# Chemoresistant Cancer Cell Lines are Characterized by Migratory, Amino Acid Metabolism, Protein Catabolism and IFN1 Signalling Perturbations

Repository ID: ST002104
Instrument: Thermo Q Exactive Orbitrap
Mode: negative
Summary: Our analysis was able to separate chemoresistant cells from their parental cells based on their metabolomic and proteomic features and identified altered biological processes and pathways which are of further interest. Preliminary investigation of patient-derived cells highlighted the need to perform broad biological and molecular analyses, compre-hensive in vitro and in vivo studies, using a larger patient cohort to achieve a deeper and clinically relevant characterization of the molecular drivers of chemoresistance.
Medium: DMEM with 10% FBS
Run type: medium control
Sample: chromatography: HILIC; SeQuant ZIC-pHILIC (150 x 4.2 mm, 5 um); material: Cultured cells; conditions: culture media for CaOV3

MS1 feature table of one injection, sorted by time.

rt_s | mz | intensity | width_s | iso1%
922 | 189.0045 | 5.3e5 | 9 | -
922 | 286.0649 | 3.5e5 | 5 | -
922 | 211.9704 | 2.7e5 | 8 | -
922 | 95.0248 | 2.0e5 | 7 | -
922 | 134.9056 | 1.9e5 | 7 | -
924 | 137.0534 | 7.7e5 | 9 | -
924 | 129.0603 | 2.3e5 | 5 | -
926 | 176.0423 | 1.5e6 | 5 | -
926 | 134.8822 | 5.5e5 | 8 | -
926 | 490.4893 | 2.0e5 | 6 | -
927 | 145.0691 | 6.3e5 | 6 | -
927 | 468.9798 | 1.8e5 | 7 | -
928 | 164.8359 | 1.6e6 | 10 | -
928 | 330.4810 | 3.4e5 | 10 | -
928 | 360.9766 | 1.8e5 | 5 | -
929 | 303.9790 | 1.8e6 | 11 | -
929 | 462.9883 | 1.5e6 | 10 | -
929 | 87.9723 | 1.5e6 | 12 | -
929 | 356.9820 | 1.4e6 | 10 | -
929 | 144.9698 | 1.4e6 | 10 | -
929 | 299.9849 | 1.2e6 | 11 | -
929 | 409.9851 | 1.2e6 | 11 | 18
929 | 354.9850 | 1.2e6 | 10 | -
929 | 246.9818 | 1.2e6 | 11 | -
929 | 250.9759 | 1.1e6 | 12 | -
929 | 89.9694 | 1.1e6 | 13 | -
929 | 125.9460 | 1.1e6 | 11 | -
929 | 464.9853 | 1.0e6 | 12 | -
929 | 407.9883 | 8.9e5 | 11 | -
929 | 305.9761 | 8.7e5 | 12 | -
929 | 239.1230 | 7.9e5 | 48 | -
929 | 358.9790 | 6.2e5 | 7 | -
929 | 199.9698 | 4.5e5 | 9 | -
929 | 127.9432 | 4.2e5 | 10 | -
929 | 515.9920 | 3.9e5 | 11 | -
929 | 458.9948 | 3.7e5 | 10 | -
929 | 227.7932 | 3.5e5 | 8 | -
929 | 328.4838 | 3.5e5 | 7 | -
929 | 413.9794 | 3.1e5 | 10 | -
929 | 91.9665 | 2.2e5 | 15 | -
929 | 307.9735 | 2.0e5 | 6 | -
930 | 225.7955 | 1.2e6 | 7 | -
930 | 460.9914 | 1.2e6 | 11 | -
930 | 123.9490 | 1.0e6 | 13 | -
930 | 352.9884 | 5.8e5 | 9 | -
930 | 252.9729 | 5.2e5 | 8 | -
930 | 329.4823 | 4.8e5 | 10 | -
930 | 355.9838 | 4.8e5 | 8 | -
930 | 466.9827 | 4.7e5 | 11 | -
930 | 517.9886 | 4.1e5 | 8 | -
930 | 106.9225 | 3.3e5 | 12 | -
930 | 382.4849 | 2.2e5 | 5 | -
930 | 513.9957 | 2.2e5 | 7 | -
930 | 181.0272 | 1.9e5 | 8 | -
931 | 405.9915 | 2.9e5 | 13 | -
931 | 437.4867 | 2.3e5 | 4 | -
931 | 110.9166 | 2.0e5 | 10 | -
933 | 195.8107 | 1.7e6 | 4 | -
933 | 145.0313 | 6.6e5 | 4 | -
933 | 145.0722 | 5.7e5 | 5 | -
933 | 108.9195 | 3.8e5 | 9 | -
933 | 105.0191 | 2.6e5 | 14 | -
933 | 178.9768 | 2.1e5 | 14 | -
933 | 331.4798 | 2.0e5 | 9 | -
934 | 164.0117 | 1.1e6 | 13 | -
934 | 98.9553 | 2.0e5 | 12 | -
935 | 96.9629 | 6.4e5 | 9 | -
935 | 126.9033 | 5.5e5 | 18 | -
935 | 144.8694 | 4.5e5 | 16 | -
935 | 132.8811 | 4.4e5 | 9 | -
935 | 145.0661 | 4.4e5 | 21 | -
935 | 89.0173 | 2.9e5 | 22 | -
935 | 101.0604 | 1.2e6 | 21 | -
935 | 291.2093 | 5.0e5 | 8 | -
935 | 130.8889 | 3.8e5 | 14 | -
935 | 200.9313 | 2.3e5 | 15 | -
935 | 198.9340 | 2.2e5 | 15 | -
936 | 115.0398 | 1.2e6 | 47 | -
936 | 163.0397 | 6.6e5 | 18 | -
936 | 146.8664 | 5.8e5 | 15 | -
936 | 174.9856 | 5.1e5 | 20 | -
936 | 171.0661 | 4.8e5 | 45 | -
936 | 142.0508 | 3.2e5 | 32 | -
936 | 166.0086 | 3.2e5 | 14 | -
937 | 134.8941 | 1.1e6 | 9 | -
937 | 210.0649 | 8.8e5 | 6 | -
937 | 377.0851 | 8.4e5 | 5 | -
937 | 152.8833 | 7.0e5 | 6 | -
937 | 210.8421 | 5.4e5 | 4 | -
937 | 132.8539 | 5.2e5 | 8 | -
937 | 187.0972 | 4.8e5 | 23 | -
937 | 136.8913 | 4.5e5 | 7 | -
937 | 246.0569 | 4.1e5 | 11 | -
937 | 118.0508 | 3.0e5 | 21 | -
937 | 108.9374 | 2.6e5 | 6 | -
937 | 285.0953 | 2.5e5 | 6 | -
938 | 258.9817 | 1.5e6 | 3 | -
938 | 208.9342 | 1.5e6 | 5 | -
938 | 260.9797 | 1.4e6 | 3 | -
938 | 138.8748 | 1.3e6 | 4 | -
938 | 134.8544 | 1.2e6 | 10 | -
938 | 134.8565 | 9.4e5 | 16 | -
938 | 134.8861 | 9.0e5 | 4 | -
938 | 132.8575 | 8.3e5 | 34 | -
938 | 158.0821 | 8.3e5 | 24 | -
938 | 132.8484 | 7.9e5 | 9 | -
938 | 175.8281 | 7.8e5 | 5 | -
938 | 132.8879 | 6.9e5 | 5 | -
938 | 268.8006 | 6.7e5 | 4 | -
938 | 145.0741 | 5.9e5 | 6 | -
938 | 150.8865 | 4.2e5 | 5 | -
938 | 136.8439 | 3.8e5 | 12 | -
938 | 127.0400 | 3.7e5 | 15 | -
938 | 119.0348 | 3.4e5 | 23 | -
938 | 159.0660 | 1.8e5 | 26 | -
939 | 220.7759 | 1.9e6 | 5 | -
939 | 262.7277 | 1.3e6 | 5 | -
939 | 215.7821 | 1.2e6 | 4 | -
939 | 213.7836 | 1.1e6 | 4 | -
939 | 261.1370 | 1.0e6 | 7 | -
939 | 256.7349 | 6.6e5 | 6 | -
939 | 211.7859 | 5.8e5 | 4 | -
939 | 264.7258 | 4.7e5 | 5 | -
939 | 181.9657 | 4.3e5 | 5 | -
939 | 118.9514 | 3.4e5 | 9 | -
939 | 150.8698 | 2.8e5 | 13 | -
939 | 130.9568 | 2.8e5 | 12 | -
939 | 159.0297 | 2.4e5 | 37 | -
939 | 253.2168 | 2.1e5 | 30 | -
940 | 157.0505 | 7.0e5 | 22 | -
940 | 162.0556 | 5.3e5 | 12 | -
940 | 144.0664 | 4.7e5 | 40 | -
940 | 263.1342 | 3.6e5 | 11 | -
940 | 113.0242 | 2.8e5 | 11 | -
940 | 215.1285 | 1.9e5 | 16 | -
940 | 110.0244 | 1.9e5 | 31 | -
940 | 92.0673 | 1.8e5 | 44 | -
941 | 226.7606 | 1.8e6 | 11 | -
941 | 227.2013 | 1.5e6 | 75 | -
941 | 161.0453 | 1.1e6 | 39 | -
941 | 87.0085 | 9.9e5 | 26 | -
941 | 130.0508 | 4.8e5 | 23 | -
941 | 126.0557 | 3.1e5 | 38 | -
941 | 116.0352 | 2.6e5 | 18 | -
941 | 152.8666 | 2.5e5 | 20 | -
942 | 199.1337 | 8.8e5 | 39 | -
942 | 324.6585 | 5.9e5 | 16 | -
942 | 130.0588 | 4.5e5 | 51 | -
942 | 89.0137 | 4.2e5 | 13 | -
942 | 112.0401 | 3.4e5 | 11 | -
942 | 185.0816 | 2.0e5 | 20 | -
943 | 199.8047 | 1.3e6 | 7 | -
943 | 145.0693 | 9.8e5 | 5 | -
943 | 176.0714 | 9.0e5 | 69 | -
943 | 134.8820 | 8.1e5 | 12 | -
943 | 145.0347 | 7.0e5 | 20 | -
943 | 132.8846 | 6.6e5 | 17 | -
943 | 89.0333 | 6.1e5 | 7 | -
943 | 128.0714 | 5.8e5 | 14 | -
943 | 129.0191 | 4.8e5 | 10 | -
943 | 178.8411 | 3.9e5 | 7 | -
943 | 89.0301 | 3.4e5 | 23 | -
944 | 131.0822 | 9.1e5 | 13 | -
944 | 281.2483 | 3.8e5 | 17 | -
944 | 133.0139 | 2.9e5 | 9 | -
944 | 146.0455 | 2.1e5 | 21 | -
944 | 172.0614 | 1.9e5 | 8 | -
945 | 202.1526 | 1.7e6 | 28 | -
945 | 161.9936 | 5.4e5 | 11 | -
945 | 287.8444 | 5.2e5 | 8 | -
945 | 341.1084 | 4.4e5 | 23 | -
945 | 293.1756 | 4.3e5 | 47 | -
945 | 534.2555 | 4.1e5 | 13 | -
945 | 329.7960 | 2.6e5 | 8 | -
945 | 283.8487 | 1.6e6 | 6 | -
945 | 281.8513 | 1.0e6 | 7 | -
945 | 243.8943 | 8.2e5 | 8 | -
945 | 101.0241 | 8.0e5 | 14 | -
945 | 103.0398 | 4.6e5 | 22 | -
945 | 200.0384 | 3.7e5 | 14 | -
945 | 135.0448 | 2.7e5 | 46 | -
945 | 254.8815 | 2.1e5 | 5 | -
945 | 175.0608 | 2.0e5 | 17 | -
946 | 285.8460 | 1.2e6 | 7 | -
946 | 757.4219 | 4.7e5 | 10 | -
947 | 531.2541 | 1.5e6 | 12 | 27
947 | 199.1700 | 4.6e5 | 142 | -
947 | 188.0173 | 4.3e5 | 16 | -
947 | 201.9252 | 3.4e5 | 12 | -
947 | 203.9220 | 3.1e5 | 10 | -
947 | 233.0773 | 2.8e5 | 15 | -
947 | 124.9052 | 2.4e5 | 54 | -
947 | 205.9429 | 2.3e5 | 12 | -
947 | 183.9592 | 2.3e5 | 15 | -
947 | 207.9410 | 2.1e5 | 11 | -
947 | 98.9632 | 2.0e5 | 9 | -
947 | 195.0508 | 1.9e5 | 12 | -
948 | 265.7496 | 1.3e6 | 15 | -
948 | 278.0001 | 6.6e5 | 14 | -
948 | 759.4209 | 4.0e5 | 11 | 42
